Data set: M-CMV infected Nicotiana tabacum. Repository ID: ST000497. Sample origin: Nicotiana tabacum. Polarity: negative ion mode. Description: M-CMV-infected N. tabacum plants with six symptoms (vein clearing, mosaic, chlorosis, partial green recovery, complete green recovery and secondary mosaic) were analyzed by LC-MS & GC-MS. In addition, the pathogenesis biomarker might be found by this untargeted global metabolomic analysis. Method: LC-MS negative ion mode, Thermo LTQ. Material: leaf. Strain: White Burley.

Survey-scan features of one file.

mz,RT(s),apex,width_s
356.6,255,2.4e3,6
403.3,255,2.3e3,2
479.2,255,9.6e2,2
355.2,255,6.7e2,8
341.1,256,3.8e3,2
356.3,256,2.8e3,4
419.2,256,9.9e2,6
539.0,256,8.5e2,5
535.4,256,8.1e2,8
440.2,256,7.5e2,5
821.3,256,3.9e3,2
293.0,256,1.6e3,3
236.3,256,1.1e3,5
174.1,256,8.1e2,5
434.9,256,7.5e2,4
843.3,256,7.3e2,3
600.3,256,6.9e2,8
344.4,256,6.9e2,10
325.2,257,5.4e3,4
689.5,257,2.2e3,3
406.7,257,8.9e2,4
359.1,257,8.7e2,8
733.4,257,7.7e2,3
390.9,257,7.3e2,4
739.5,257,6.9e2,2
561.2,257,6.7e2,13
250.8,257,3.1e3,12
215.0,257,1.5e3,3
413.1,257,1.1e3,5
688.8,257,9.3e2,4
661.5,257,8.1e2,8
517.3,257,7.7e2,12
618.6,258,1.6e3,2
541.1,258,1.2e3,4
501.2,258,9.6e2,2
346.2,258,9.2e2,3
577.4,258,8.8e2,10
524.8,258,8.2e2,3
745.3,258,7.1e2,3
562.9,258,6.7e2,4
399.2,258,5.1e3,2
335.3,258,1.6e3,5
345.1,258,8.7e2,6
418.3,258,7.6e2,7
266.9,259,1.3e3,8
451.4,259,1.2e3,3
435.3,259,9.5e2,5
293.4,259,8.6e2,3
565.8,259,8.4e2,3
820.4,259,8.1e2,13
634.6,259,8.0e2,10
479.0,259,7.2e2,4
628.6,259,6.8e2,4
348.6,259,1.3e3,6
350.6,259,1.2e3,8
268.3,259,9.2e2,4
291.2,259,9.1e2,3
669.1,259,7.8e2,2
520.3,259,7.0e2,9
403.0,259,6.9e2,5
659.5,260,7.9e2,6
590.7,260,6.7e2,3
606.8,260,6.7e2,3
281.2,260,4.8e3,4
643.3,260,3.3e3,3
715.1,260,2.9e3,3
383.1,260,1.8e3,2
645.4,260,1.0e3,3
324.3,260,1.0e3,3
313.2,260,1.0e3,3
568.5,260,9.8e2,2
339.3,260,8.4e2,5
381.2,260,7.9e2,8
471.0,261,3.4e3,3
373.1,261,2.3e3,5
662.4,261,1.4e3,3
338.3,261,1.2e3,3
660.5,261,1.8e3,4
257.1,261,1.7e3,2
419.0,261,9.1e2,4
416.9,261,7.9e2,2
676.8,261,7.8e2,6
690.5,261,7.5e2,6
361.2,261,7.4e2,13
236.2,262,2.4e3,2
687.4,262,2.2e3,2
445.3,262,1.6e3,2
328.4,262,1.0e3,4
280.6,262,9.8e2,7
291.1,262,7.8e2,7
478.4,262,7.2e2,10
584.4,262,6.8e2,4
334.9,262,1.5e3,8
531.4,262,8.7e2,3
450.5,262,7.3e2,7
320.5,262,6.7e2,6
715.2,263,3.8e3,2
835.4,263,3.7e3,2
371.2,263,3.0e3,2
160.3,263,2.6e3,14
683.5,263,9.9e2,5
475.0,263,8.4e2,3
837.6,263,7.3e2,2
374.3,263,7.0e2,7
349.2,263,2.7e3,3
819.2,263,1.6e3,3
233.1,263,1.2e3,3
259.0,263,1.1e3,4
817.7,263,8.4e2,8
560.5,263,7.0e2,8
722.5,263,6.7e2,4
311.2,264,1.5e3,5
579.5,264,1.3e3,3
448.6,264,1.0e3,6
399.4,264,8.9e2,3
609.5,264,8.2e2,2
681.4,264,3.1e3,2
703.5,264,1.8e3,3
391.1,264,1.2e3,5
705.5,264,8.9e2,5
691.3,264,8.3e2,7
515.2,264,8.0e2,3
393.1,264,7.9e2,9
730.8,264,7.0e2,9
365.1,265,3.6e3,2
111.2,265,2.4e3,7
367.1,265,2.3e3,2
409.3,265,2.1e3,2
392.1,265,1.5e3,2
833.5,265,1.3e3,1
429.0,265,8.0e2,3
436.2,265,8.0e2,2
953.2,265,7.3e2,3
671.6,265,1.7e3,2
435.2,265,1.1e3,4
909.6,265,8.7e2,3
670.7,265,8.0e2,3
847.4,266,2.8e3,2
863.4,266,1.5e3,3
618.6,266,1.3e3,5
222.3,266,1.3e3,16
411.1,266,1.1e3,9
841.5,266,9.8e2,3
645.4,266,1.6e3,1
282.4,266,1.3e3,3
206.2,266,1.1e3,6
425.5,266,9.2e2,4
721.5,266,7.7e2,7
517.4,266,7.6e2,6
789.4,266,7.5e2,4
454.5,266,6.7e2,14
715.1,267,4.1e3,3
850.3,267,2.0e3,4
591.5,267,1.1e3,6
553.3,267,7.4e2,4
569.1,267,5.2e3,3
660.5,267,1.6e3,3
590.8,267,9.6e2,3
464.6,267,6.9e2,3
362.2,268,2.1e3,2
434.9,268,1.0e3,3
809.4,268,8.0e2,4
377.2,268,7.7e2,4
853.4,268,7.3e2,6
632.4,268,7.2e2,3
720.9,268,8.5e2,6
414.0,268,7.7e2,2
669.2,268,6.8e2,2
725.4,269,1.0e3,8
658.8,269,8.7e2,3
397.1,269,7.4e2,9
493.3,269,1.1e3,4
708.4,269,9.6e2,2
390.4,269,9.1e2,9
498.5,269,7.5e2,16
289.2,269,6.8e2,3
459.3,269,6.8e2,5
307.2,270,3.5e3,2
305.2,270,2.1e3,3
370.8,270,1.1e3,4
287.4,270,1.1e3,3
441.1,270,8.9e2,3
533.6,270,7.1e2,3
629.3,270,7.0e2,10
575.4,270,6.7e2,8
272.8,270,1.4e3,9
802.4,270,8.5e2,5
404.2,270,8.5e2,2
440.0,270,7.9e2,5
477.3,270,7.1e2,3
497.1,270,6.7e2,8
281.2,271,5.6e3,2
499.1,271,1.4e3,4
372.2,271,1.1e3,4
801.4,271,1.0e3,2
455.5,271,8.1e2,6
304.2,271,7.3e2,6
460.4,271,7.1e2,4
705.4,271,6.9e2,9
294.2,271,6.7e2,3
111.2,271,2.6e3,3
478.5,271,1.3e3,5
238.4,271,1.0e3,4
546.6,271,9.8e2,5
341.0,271,8.1e2,5
602.4,271,7.4e2,8
481.4,271,7.0e2,3
420.7,271,6.9e2,6
409.2,272,1.8e3,2
621.4,272,1.6e3,2
547.3,272,1.3e3,2
335.4,272,9.5e2,4
376.3,272,7.7e2,5
465.2,272,7.1e2,4
439.1,272,6.9e2,7
412.6,272,6.8e2,3
517.2,272,6.7e2,6
334.5,272,1.9e3,4
437.1,272,8.0e2,7
584.7,272,7.6e2,5
576.9,272,7.4e2,5
473.0,273,2.3e3,2
228.2,273,1.5e3,13
301.1,273,1.4e3,2
333.3,273,1.2e3,3
280.5,273,9.2e2,8
969.8,273,8.6e2,2
475.4,273,8.3e2,7
296.5,273,7.6e2,4
374.2,273,7.4e2,10
263.2,273,2.9e3,2
310.3,273,2.3e3,3
319.3,273,1.6e3,2
277.2,273,1.5e3,3
519.4,273,1.4e3,5
176.1,273,9.8e2,36
417.2,273,9.6e2,12
361.1,273,9.0e2,6
564.6,273,7.5e2,8
522.5,273,7.3e2,5
307.2,273,3.3e3,2
771.4,273,2.6e3,2
308.3,273,1.2e3,3
738.6,273,7.7e2,7
461.4,273,7.3e2,4
320.4,273,7.2e2,6
144.2,274,3.6e3,14
537.3,274,1.3e3,3
347.2,274,1.1e3,4
484.9,274,8.2e2,6
585.5,274,7.4e2,2
704.4,274,6.9e2,3
645.2,274,6.9e2,4
510.9,274,6.9e2,8
327.3,274,5.0e3,6
568.6,274,2.4e3,3
723.4,274,8.6e2,9
321.3,274,8.6e2,3
434.3,274,7.9e2,11
562.2,274,7.9e2,7
675.1,274,7.7e2,5
405.0,274,7.2e2,7
357.3,275,2.3e3,3
369.1,275,9.6e2,21
453.3,275,9.2e2,3
965.3,275,8.2e2,4
707.2,275,8.0e2,3
777.4,275,1.0e3,2
561.1,275,9.5e2,6
359.3,275,9.4e2,6
378.9,275,7.1e2,14
385.2,276,1.4e3,2
236.4,276,1.4e3,4
787.5,276,9.8e2,6
402.2,276,8.5e2,5
305.1,276,8.2e2,6
690.3,276,7.1e2,4
818.8,276,7.0e2,6
307.2,276,3.3e3,2
440.8,276,1.2e3,3
540.4,276,8.4e2,4
271.4,276,7.3e2,5
541.9,276,7.3e2,4
539.5,277,1.4e3,3
370.6,277,1.1e3,12
238.3,277,8.4e2,7
673.3,277,7.8e2,12
342.3,277,7.5e2,6
476.8,277,7.3e2,7
747.6,277,7.1e2,4
433.3,277,1.2e3,6
431.4,277,7.4e2,6
559.1,277,7.4e2,6
555.2,277,7.2e2,2
250.7,278,3.6e3,4
691.2,278,1.4e3,5
433.1,278,1.3e3,8
405.3,278,7.6e2,3
582.9,278,5.4e3,2
160.2,278,1.9e3,2
601.3,278,1.2e3,3
605.4,278,1.0e3,6
581.5,278,9.5e2,8
287.1,278,8.1e2,19
289.1,279,2.6e3,2
197.1,279,2.5e3,2
361.3,279,9.7e2,4
645.5,279,9.5e2,8
644.4,279,7.3e2,11
578.7,279,7.2e2,5
247.0,279,1.6e3,8
440.6,279,1.3e3,15
478.4,279,9.0e2,8
304.8,279,8.9e2,7
518.6,279,8.8e2,8
458.8,279,8.5e2,6
385.3,279,7.0e2,10
393.6,279,6.9e2,3
323.3,280,1.9e3,3
718.5,280,1.4e3,3
388.7,280,1.0e3,6
546.3,280,9.7e2,5
635.2,280,9.3e2,3
421.3,280,8.6e2,6
258.4,280,8.5e2,12
835.3,280,8.4e2,3
308.6,280,2.8e3,2
209.1,280,2.3e3,8
400.8,280,1.3e3,6
418.9,280,9.7e2,19
705.1,280,9.4e2,7
561.0,280,9.2e2,5
667.5,280,7.9e2,16
500.7,280,7.9e2,11
363.2,280,7.5e2,3
572.3,280,7.1e2,4
111.2,281,4.5e3,3
641.4,281,1.3e3,3
563.3,281,1.3e3,3
96.2,281,1.1e3,6
353.3,281,1.0e3,4
684.5,281,8.8e2,6
358.5,281,8.5e2,11
663.8,281,7.8e2,4
407.2,281,7.4e2,7
662.5,281,7.1e2,4
716.6,281,6.7e2,7
747.4,281,2.4e3,2
698.5,281,1.8e3,4
367.2,281,1.4e3,4
683.5,281,1.1e3,4
597.6,281,1.0e3,6
872.8,281,1.0e3,8
577.4,281,8.2e2,3
548.5,281,7.6e2,7
624.4,281,7.3e2,9
566.4,281,6.8e2,7
807.7,282,1.7e3,6
626.8,282,8.0e2,7
370.2,282,7.6e2,5
682.7,282,7.3e2,10
460.0,282,7.1e2,10
341.1,282,2.9e3,3
459.2,282,1.3e3,5
342.2,282,1.2e3,2
217.1,282,1.0e3,7
368.2,282,9.0e2,6
240.1,282,8.6e2,9
286.6,282,8.6e2,22
399.0,282,6.9e2,17
808.3,283,1.6e3,5
337.3,283,1.6e3,2
462.5,283,9.5e2,4
453.2,283,8.3e2,8
339.2,283,8.2e2,10
376.3,283,7.8e2,7
321.3,283,2.2e3,1
483.2,283,1.7e3,3
378.5,283,1.0e3,3
565.4,283,9.4e2,4
427.2,283,7.9e2,9
268.2,283,7.9e2,2
508.3,283,6.9e2,3
537.0,284,1.6e3,4
212.2,284,1.4e3,4
440.5,284,1.2e3,12
599.4,284,8.8e2,2
501.3,284,8.8e2,4
646.5,284,7.7e2,2
334.5,284,2.2e3,16
524.9,284,2.1e3,4
395.2,284,2.1e3,2
591.2,284,1.2e3,7
333.3,285,4.3e3,3
738.2,285,1.2e3,4
524.4,285,1.2e3,5
671.0,285,9.5e2,5
607.1,285,7.2e2,13
567.6,285,2.1e3,3
262.2,285,1.0e3,13
